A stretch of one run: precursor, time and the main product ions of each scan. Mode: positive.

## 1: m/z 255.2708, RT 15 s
135.087 -> I=6,
199.111 -> I=100,
199.141 -> I=6,
199.153 -> I=5

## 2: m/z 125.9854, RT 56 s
100.952 -> I=100,
100.964 -> I=16

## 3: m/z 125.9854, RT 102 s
109.968 -> I=100,
109.980 -> I=20,
111.047 -> I=22,
111.074 -> I=74,
111.085 -> I=15

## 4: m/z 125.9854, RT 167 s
100.957 -> I=100,
102.818 -> I=12,
104.193 -> I=6,
119.038 -> I=10

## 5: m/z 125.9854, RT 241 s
100.955 -> I=100,
100.978 -> I=9,
105.293 -> I=21,
106.854 -> I=11,
117.498 -> I=6

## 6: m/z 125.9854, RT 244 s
102.007 -> I=75,
102.017 -> I=15,
102.969 -> I=100,
116.751 -> I=9

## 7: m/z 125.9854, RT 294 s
100.072 -> I=100,
109.602 -> I=5

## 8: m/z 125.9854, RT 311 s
103.910 -> I=10,
106.936 -> I=6,
119.103 -> I=13,
123.010 -> I=100,
123.023 -> I=23,
123.033 -> I=6

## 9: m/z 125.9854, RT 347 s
101.077 -> I=62,
101.090 -> I=21,
109.067 -> I=100,
109.091 -> I=12

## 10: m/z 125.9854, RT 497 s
100.032 -> I=10,
100.961 -> I=32,
112.956 -> I=100,
112.979 -> I=11,
112.998 -> I=14,
118.852 -> I=18,
123.008 -> I=70

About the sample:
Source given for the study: Environmental
Instrument: Agilent 6545 LC/Q-TOF
Run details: material: ex vivo human gut microbiome community; treatment: lovastatin
Dataset: Drug metabolism by the human gut microbiome
